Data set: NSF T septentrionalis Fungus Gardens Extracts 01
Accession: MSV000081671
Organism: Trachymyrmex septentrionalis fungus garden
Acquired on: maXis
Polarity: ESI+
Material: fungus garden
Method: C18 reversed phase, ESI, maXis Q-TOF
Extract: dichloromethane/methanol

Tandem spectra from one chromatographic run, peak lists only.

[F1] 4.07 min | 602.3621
177.1125	100
199.1383	64
309.0555	62
363.0508	53
345.2065	51
210.9846	51
435.2162	48
265.1653	46
374.9430	45
404.0874	45
551.3092	44
472.2824	44
567.3047	44
219.1226	42
397.2510	42
343.1280	38
443.9822	38
522.9352	38
349.1893	38
332.1301	37
529.3282	37
351.1523	37
379.2200	37
479.2438	37
322.0451	36
540.2255	36
562.9620	36

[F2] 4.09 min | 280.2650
280.2640	100
203.0784	25
167.9880	25
225.0895	18
263.1832	18
193.0246	17
226.0747	16
208.0599	16
211.0427	15
215.0871	15
229.1295	15
200.1364	15
238.1049	14
198.9621	13
278.2431	13
193.0652	13
261.2280	12
253.0642	12
241.9647	8
276.0770	6

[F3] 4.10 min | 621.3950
243.1449	100
283.1770	82
353.2215	68
177.1164	56
216.1225	51
619.3582	47
454.9360	45
221.1402	43
210.1131	42
514.5342	38
291.0852	38
414.2710	37
322.1803	36
325.9099	36
188.1036	35
589.0419	34
463.2450	33
299.1599	33
540.0191	32
469.4464	32
568.8978	31
360.9622	31
415.4513	31
416.0114	30
528.0449	30
543.0886	30
548.2775	30
486.0503	29

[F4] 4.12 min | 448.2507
331.1341	100
225.0928	50
313.1244	39
332.1371	18
237.0949	16
243.1039	11
314.1308	10
342.2079	10
209.1007	9
226.0941	7
388.1034	6
181.0618	5
224.0816	5
197.0962	4

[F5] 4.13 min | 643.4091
177.1127	100
596.3002	96
283.1771	90
529.3289	82
387.0648	74
415.2529	74
442.2874	68
199.1270	66
265.1651	65
606.0252	63
340.0763	61
529.3694	60
221.1431	56
437.9437	55
263.0794	54
507.2289	54
244.1502	53
498.0562	53
573.3752	53
278.1325	52
354.1779	52
479.1126	52
300.1584	52
354.2208	52
413.1353	52
225.1226	51
456.4974	51
626.1870	51

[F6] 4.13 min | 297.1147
297.1145	100
166.0661	12
225.0967	3
226.0794	3
167.0678	3
239.0896	2
202.0395	2
210.0700	2
252.2411	1
181.0667	1
215.0640	1
210.1055	1
227.1117	1
281.1738	1
268.0940	1
211.0759	1
240.0878	1
199.0742	1
247.1232	1
192.0456	1
205.0989	1
215.2098	1
191.0579	1
230.8720	1
294.7847	1
167.1235	1
199.0995	1

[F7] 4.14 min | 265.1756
237.0913	100
219.0815	39
213.0907	29
209.0954	27
166.0745	27
183.0838	26
181.1072	20
218.1613	17
223.0703	17
249.1239	17
185.1046	16
197.1007	16
229.0557	15
226.0902	15
227.0699	15
216.0919	14
254.1211	14
255.1229	14
240.0994	14
203.1271	13
218.0677	13
178.0756	13
211.0780	13
247.0812	13
227.9882	11
203.1548	11
210.0839	11
231.0582	10

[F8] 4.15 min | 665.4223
312.1947	100
188.1031	92
613.3340	59
221.1403	53
177.1092	52
435.2215	46
328.1593	43
525.2916	41
523.4849	40
447.1080	39
522.1700	37
212.9538	36
307.1767	36
397.2514	35
314.1657	34
500.9071	34
371.2425	33
657.3725	33
629.1819	32
494.4934	32
199.1244	31
313.2004	30
347.1691	30
389.1398	30
571.1873	29
612.3395	29
364.0343	29
273.1301	28

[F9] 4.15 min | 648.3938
312.1971	100
213.0964	51
177.1157	29
313.1985	28
646.8507	21
591.0450	21
198.0638	20
331.1813	20
354.2094	19
645.8511	19
298.0577	18
548.2668	16
257.1177	16
446.5251	16
646.3488	16
325.2014	15
642.3610	15
382.0111	15
463.1840	15
283.1931	14
623.3408	14
483.0375	14
332.9944	13
376.8077	13
517.2007	13
619.2585	13
214.1001	13
425.0412	13

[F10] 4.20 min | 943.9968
943.9919	100
636.1158	19
417.1286	18
828.8487	17
404.9417	16
570.1240	16
291.1262	16
529.9993	16
701.8950	15
545.9722	15
386.4765	15
641.2396	13
558.2055	13
289.0840	13
643.1562	13
833.3931	13
420.1582	13
598.8769	13
536.9545	12
883.9204	12
390.0080	12
573.8953	12
498.1866	12
506.0612	12
472.7105	11
627.0817	11
588.1265	11
588.9465	11

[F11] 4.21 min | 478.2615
343.1328	100
344.1364	30
225.0909	22
218.1531	17
460.2415	16
361.1418	15
331.1248	13
284.1426	12
311.1202	12
278.0705	12
195.0842	11
301.0245	10
223.0754	10
368.0390	10
212.1176	10
237.0829	9
298.1400	9
303.1424	9
243.1186	9
205.9070	8
248.1628	8
189.0192	8
419.2195	8
206.1555	8
207.0585	8
262.1308	8
344.2129	7
457.1212	7

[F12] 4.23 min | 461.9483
331.1313	100
343.1333	44
343.1597	25
237.0993	22
376.7056	21
358.6775	20
344.9019	19
362.1861	18
242.0884	17
214.0982	17
423.0510	16
218.1137	16
335.9428	16
273.0992	14
262.1388	14
409.7018	14
213.0978	14
403.8204	14
345.1113	13
322.0179	13
306.2028	12
180.9929	12
197.0732	12
250.0642	12
264.0439	12
288.9781	12
429.1333	12
446.2997	12

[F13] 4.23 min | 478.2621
225.0918	100
343.1357	66
324.1975	41
226.0905	34
331.1321	26
253.0967	22
271.1524	21
430.2346	20
218.1559	19
388.1879	19
344.1380	18
219.1562	17
336.2018	15
475.2650	15
208.0917	14
206.1534	14
234.1416	14
237.1212	14
241.1993	13
299.1568	13
332.1311	12
342.1999	12
266.0842	11
346.1477	11
331.1778	11
380.1626	11
212.9377	11
242.0500	10

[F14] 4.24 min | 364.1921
225.0916	100
197.0945	37
319.1322	17
226.0934	14
198.0945	14
213.0907	10
247.0753	10
333.2057	8
211.0751	8
264.1213	7
344.2144	7
284.2926	6
188.1462	6
187.0687	6
263.0492	6
231.0750	5
280.1623	5
289.1781	5
235.0368	5
240.1854	5
228.1053	5
260.1447	5
229.0531	5
303.1907	5
327.1212	5
314.1163	5
237.0993	5
243.1032	5

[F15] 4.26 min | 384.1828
331.1342	100
313.1250	78
237.0912	44
225.0907	37
209.0942	22
314.1244	18
238.0980	18
332.1402	12
189.0641	10
211.0740	9
213.0947	7
331.2002	7
178.0780	7
253.1128	6
282.0273	6
241.0862	5
227.0899	5
300.1660	5
224.0831	5
240.0818	5
197.0990	5
207.0628	5
367.1940	5
201.0698	5
248.0925	5
182.0743	5
341.2242	5
181.1008	5

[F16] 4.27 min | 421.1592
225.0923	100
197.0978	37
226.0947	14
376.1037	13
270.0595	11
179.0852	7
218.1554	7
182.0748	6
198.1005	5
169.1042	4

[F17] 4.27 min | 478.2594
225.0917	100
354.2081	50
237.0946	43
343.1328	36
197.0981	32
460.2436	27
331.1406	19
325.2029	17
355.2137	17
206.1550	15
226.0921	14
357.1915	13
218.1589	12
227.1067	11
324.2130	11
238.0969	10
374.1926	10
239.1059	9
209.0919	8
255.1055	8
179.0858	8
336.2003	8
372.2158	7
352.1897	7
257.0611	7
195.0842	6
461.2506	6
230.1034	5

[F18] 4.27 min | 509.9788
218.1511	100
166.0898	84
374.1756	84
221.1363	78
349.1827	73
463.2513	69
497.9372	65
219.1701	62
451.4951	61
347.0753	60
417.2200	59
469.2536	56
414.9071	55
437.1285	54
227.1539	53
481.2694	51
314.2124	51
395.4805	51

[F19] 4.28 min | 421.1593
225.0913	100
197.0972	34
270.0593	20
226.0935	16
376.1002	12
198.0979	7
324.1976	5
270.1486	5
182.0757	4
179.0866	4
271.0628	4

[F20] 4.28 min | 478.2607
237.0911	100
354.2070	83
225.0942	81
460.2468	44
324.1966	41
343.1322	37
255.0991	34
331.1292	30
218.1566	30
180.0899	22
206.1574	19
325.2043	17
226.0941	16
197.0943	16
241.0888	15
374.1864	14
207.1618	14
209.0972	14
219.1212	14
355.2027	14
442.2447	14
361.1439	13
379.1719	13
204.9641	12
362.1553	12
222.0645	12
356.2155	11
336.1894	11

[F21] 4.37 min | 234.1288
234.1292	100
218.0975	40
219.1041	36
217.0911	12
220.1205	7
216.0831	7
189.0717	3
202.0821	3
173.0952	3
205.1166	3
218.1418	3
199.0547	2
219.0336	2
192.0551	2
182.0685	2
191.0868	2
226.0972	2
218.8491	2

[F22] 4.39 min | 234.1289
234.1288	100
219.1039	71
218.0979	49
220.1086	13
217.0905	12
216.0787	5

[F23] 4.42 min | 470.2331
305.1149	100
211.0730	80
225.0923	67
425.1758	61
213.0909	60
318.1261	43
319.1364	37
197.0951	28
233.0739	24
183.9972	24
174.0711	23
450.3525	23
306.1256	22
332.1368	22
212.0846	21
219.0757	20
463.2435	20
238.1396	19
256.1908	18
264.1558	18
427.2001	18
258.1612	18
360.1232	18
209.0594	17
338.3147	17
470.2356	17
341.1035	17
331.1414	16

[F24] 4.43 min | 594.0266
255.0397	100
252.9883	93
548.2798	92
573.2012	87
341.1729	85
308.0850	83
234.0446	82
223.1568	81
318.2094	80
503.0955	80
299.2151	75
331.1948	75
341.0114	73
494.3559	73
488.5826	72
205.1414	72
326.1970	72
211.0736	70
217.1270	69
359.1255	69
487.0736	67
253.1499	67
370.1636	67
237.0973	64
252.8382	64
312.0594	64
302.2504	63
355.1388	61

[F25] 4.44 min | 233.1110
233.1107	100
219.1029	14
218.0947	6
188.1519	3
217.0928	2
190.0728	2
197.0970	2
189.0720	1
203.0556	1
198.1009	1
231.2043	1
214.1479	1
216.1313	1
220.1121	1
171.0782	1
206.0877	1

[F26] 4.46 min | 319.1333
225.0917	100
213.0947	95
302.1927	33
197.0952	25
214.0950	19
207.0818	17
171.0787	13
313.1228	12
235.1483	11
195.0836	10
183.0831	10
179.0880	10
252.0960	10
211.0753	10
311.1079	9
251.1295	9
236.1130	9
209.0875	9
206.1322	9
287.0550	9
194.1103	8
247.2203	8
300.1995	8
208.0840	8
166.0190	8
283.1755	8
226.0982	8
182.0725	7

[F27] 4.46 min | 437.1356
270.1497	100
225.0923	75
197.0942	54
227.1074	20
392.0809	17
226.0938	15
211.0764	15
271.1504	12
186.1036	11
237.0915	8
331.1281	8
302.0779	8
324.1910	7
390.3138	7
304.0303	6
233.1141	6
220.1474	6
230.1102	6
178.0791	6
317.1174	6
232.1702	6
285.1086	6
182.0772	6
434.2632	6
363.0181	5
420.1686	5
243.0915	5
287.0514	5

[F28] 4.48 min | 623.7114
622.0275	100
389.1307	26
390.1377	26
221.1275	20
381.2679	20
321.0913	16
456.1666	15
576.1245	15
500.0926	15
177.1228	14
604.0429	14
168.1022	14
283.1469	14
179.0980	14
391.1637	14
500.0236	14
233.1108	14
457.0844	13
580.1678	13
424.1628	13
517.2776	13
259.0375	12
411.1115	12
417.1905	12
242.1104	12
473.1732	12
540.9642	12
343.1284	12

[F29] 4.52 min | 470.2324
225.0905	100
213.0923	77
331.1334	74
319.1335	47
197.0963	21
449.1771	20
226.0950	20
425.1727	20
211.0780	15
332.1439	13
375.0508	13
327.0012	11
265.0914	11
305.1266	10
198.1040	10
214.0934	10
259.0513	10
428.9637	9
426.1762	9
317.1100	8
282.1431	8
367.1613	8
233.1093	7
336.1932	7
356.1353	7
225.0607	7
333.1360	7
223.0830	6

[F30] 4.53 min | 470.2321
225.0912	100
331.1317	60
213.0903	49
319.1311	41
425.1770	26
449.1790	22
214.0958	18
305.1172	17
211.0737	16
317.1139	16
265.0803	15
320.1415	15
207.0783	14
343.1358	13
426.1846	13
227.1084	12
341.1203	10
451.1860	9
257.0739	9
301.1455	9
277.0065	9
391.1585	9
175.1187	9
226.9696	9
198.1098	8
411.2382	8
182.0744	8
287.2122	8

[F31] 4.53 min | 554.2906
331.1324	100
332.1379	19
225.0935	15
343.1311	12
313.1220	10
437.1704	9
295.1029	6
314.1265	6
237.0892	5
221.0961	5
334.1463	5
411.1339	4
477.9127	4
239.1132	4
293.1944	4
383.1235	4

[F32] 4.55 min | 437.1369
167.9936	100
227.1054	73
225.0895	71
392.0808	52
340.1570	42
270.1453	21
226.0945	20
228.1111	19
169.9874	16
168.9996	15
339.2229	14
193.1047	13
419.2441	13
387.0935	12
393.0688	12
180.1035	12
211.0834	12
251.1886	12
219.1019	11
224.0780	11
233.0741	11
421.2599	11
343.1409	11
331.1252	11
182.0785	11
197.0959	10
271.2028	10
209.1293	10

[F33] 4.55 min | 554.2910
331.1363	100
343.1345	52
332.1359	38
437.1711	37
313.1222	34
438.1799	17
241.0865	17
344.1324	16
419.1610	15
206.1537	15
314.1257	12
329.1196	12
301.1235	11
237.0927	11
246.1317	10
213.0885	10
284.1393	10
225.0941	10
215.0883	9
461.1893	9
319.1079	8
333.1486	8
303.0410	8
534.3458	8
441.1491	7
546.2792	7
521.2922	7
536.1324	7

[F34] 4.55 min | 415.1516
225.0921	100
213.0915	74
197.0976	36
298.0354	31
248.1630	31
312.2038	11
300.0331	8
319.1358	8
331.1339	5
237.0907	5
182.0701	4
299.0358	4
207.0791	4

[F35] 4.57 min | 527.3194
430.2381	100
331.1329	54
324.1956	48
218.1497	42
225.0908	31
290.1329	31
512.2828	26
257.1284	26
270.1494	25
465.1711	24
443.1864	21
300.1568	20
376.1909	20
282.1110	19
302.1030	19
451.1678	18
449.1673	18
320.1352	18
199.0893	17
437.1918	17
411.3516	17
332.1305	16
190.1602	16
188.1001	16
230.1186	16
431.2458	15
367.0221	15
419.2200	15

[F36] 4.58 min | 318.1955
213.0910	100
225.0888	66
214.0958	65
240.1010	58
236.1097	34
313.1207	31
248.1619	26
227.1083	25
218.1544	24
303.1582	22
313.3077	21
210.1247	20
201.1658	20
237.1602	20
287.1554	19
170.1001	19
245.1521	18
220.1777	18
188.0809	18
273.2218	17
197.0912	16
227.1475	15
202.0930	15
253.1966	15
299.1033	15
213.1644	15
172.0700	14
187.1571	14

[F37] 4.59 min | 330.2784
250.1240	100
197.0973	28
246.1850	27
222.0619	23
328.2688	20
242.9826	18
200.0096	17
216.1190	17
180.0848	16
268.9393	15
327.2151	15
186.0922	14
213.0876	13
219.0222	13
280.1159	13
293.1005	13
251.1237	13
312.1232	12
211.1110	12
301.7960	12
328.2220	12
259.1158	12
244.1739	11
211.0788	11
239.0677	11
253.2359	11
247.1802	11
258.2125	11

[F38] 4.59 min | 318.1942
213.0907	100
236.1077	64
225.0874	49
316.2481	40
235.1456	34
198.0646	33
214.0917	28
271.2074	28
197.0983	26
201.1633	25
219.0944	24
183.0889	23
313.1145	22
256.2631	21
210.2008	20
227.1084	20
273.2299	19
304.0152	18
306.1971	17
213.1561	17
299.2761	17
302.1816	17
237.1086	16
226.1009	16
197.0603	16
259.1543	15
301.0834	15
184.0815	15

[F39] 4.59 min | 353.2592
242.1543	100
274.0850	72
270.1019	14
218.1544	12
235.0332	12
269.1858	10
212.1539	9
246.0883	9
228.1291	9
257.0588	9
215.0737	9
331.1378	9
194.0721	9
240.1445	9
234.9194	8
182.0903	7
273.1875	7
225.0906	7
219.1430	7
287.2118	7
232.1574	6
255.1995	6
218.0088	6
208.0875	6
281.1660	6
214.0827	6
270.1875	6
285.1621	6

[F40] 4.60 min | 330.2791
250.1202	100
215.1414	28
257.1958	9
225.0906	9
296.2185	6
215.0843	6
223.1499	6
224.0679	6
247.0922	6
211.0696	6
204.0150	5
184.1199	5
206.1385	5
311.1824	5
258.1942	5
328.2666	5
258.0851	4
324.1956	4
314.1376	4
188.9617	4
219.0910	4
226.0997	4
187.1928	4
227.1807	4
246.1474	4

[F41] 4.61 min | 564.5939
177.1159	100
221.1359	80
393.2227	77
464.2399	75
373.1504	74
539.6811	72
437.2453	71
467.1938	71
525.2861	71
450.1693	70
486.2717	69
168.1063	66
449.1759	62
466.1398	62
199.0960	62
481.2497	61
420.2357	60
323.1620	60
516.2725	60
419.2246	58
350.1739	57
325.2254	57
213.1406	55
235.0683	54
200.0246	54
355.1253	54
397.2054	53
460.2453	52

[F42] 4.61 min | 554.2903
437.1767	100
331.1321	72
343.1317	72
213.0925	34
225.0909	33
342.2145	19
329.1133	14
332.1538	14
554.2949	14
391.1612	13
365.0907	13
438.1953	13
344.1264	11
420.2130	11
494.1433	11
223.0767	11
319.1286	10
438.1696	10
214.0939	10
312.1882	10
426.1925	10
537.2839	10
197.1096	10
507.2878	10
348.1292	9
177.1397	9
225.0584	9
194.1052	9

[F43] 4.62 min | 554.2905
437.1767	100
225.0933	62
331.1323	59
213.0897	41
343.1328	27
438.1805	22
449.2629	16
419.1750	15
362.1496	15
342.2097	14
482.2515	13
537.2838	13
357.1554	12
257.1079	11
348.0825	11
212.0759	11
554.2879	11
527.3037	11
426.1769	10
361.1453	10
313.1319	9
218.1539	9
476.1488	9
260.8506	9
408.9879	9
479.2610	9
541.7893	9
243.1038	8

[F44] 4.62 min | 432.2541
225.0916	100
213.0869	29
197.0993	25
212.0800	25
179.0870	24
226.0933	23
430.2314	21
298.0324	14
299.0349	14
359.2623	13
371.1689	13
331.1342	13
207.0883	12
322.0476	11
287.1243	11
237.0901	10
208.0861	10
221.1576	9
398.2228	9
198.1023	8
391.0546	8
218.1533	8
233.1498	8
261.0207	8
333.1198	8
384.2530	8
216.1395	8
397.7122	8

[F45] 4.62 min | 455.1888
455.1892	100
225.0886	14
336.2113	9
247.1438	8
210.1856	7
377.1149	7
352.1900	7
253.1256	6
343.1439	6
314.9613	6
341.1602	5
280.0561	5
242.0876	5
354.2043	5
225.0111	5
226.0927	5
267.1708	5
420.2511	5
313.2450	4
393.1111	4
302.2659	4
407.3055	4
283.1246	4
327.1199	4
256.2101	4
437.1765	4
326.2043	4
340.1503	4

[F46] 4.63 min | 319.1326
197.0965	100
182.0729	28
179.0856	26
181.0656	21
225.0919	17
178.0803	13
198.1008	12
236.1097	11
213.0911	7
207.0816	6
195.0842	6
168.0902	5
180.0910	4
167.0788	4

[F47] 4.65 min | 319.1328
197.0967	100
182.0722	36
179.0863	34
225.0900	32
236.1070	28
181.0669	26
213.0909	19
183.0781	12
169.0981	12
178.0756	12
180.0887	11
198.1010	8
237.1060	8
313.1258	8
178.0529	7
174.1014	7
207.0810	6
238.1058	6
226.0905	6
166.0761	4
300.2266	4
202.1033	4
210.1003	4

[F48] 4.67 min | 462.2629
331.1310	100
225.0904	91
213.0910	60
324.1927	54
250.1804	47
332.1387	38
218.1544	24
214.0974	19
325.1982	18
313.1217	17
257.1158	16
197.0973	13
312.1955	11
356.2127	9
375.0944	8
206.1490	8
237.0975	7
195.0867	7
179.0864	7
212.0841	7
169.1041	6
242.1174	6
209.0957	6
430.2433	6
226.0933	6
333.1571	6
355.2450	5
428.2852	5

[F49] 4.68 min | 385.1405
286.0339	100
268.0224	16
287.0400	15
225.0873	14
288.0167	13
286.1262	4
255.0306	4

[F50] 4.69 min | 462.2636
331.1328	100
213.0901	30
225.0925	26
332.1349	13
237.0902	13
324.1994	11
257.1183	11
250.1792	9
197.0961	9
218.1519	8
206.1553	8
226.0965	8
430.2336	6
207.1595	6
358.1655	5
326.1985	5
313.1201	5
238.1048	5
312.2009	4

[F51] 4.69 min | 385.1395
286.0362	100
218.1532	56
287.0406	21
268.0275	16
225.0894	8
219.1667	7
343.1349	6
279.1224	5
252.0392	5
179.0804	5
325.1225	5
288.0282	4
229.0914	4
323.0560	4
253.0838	4
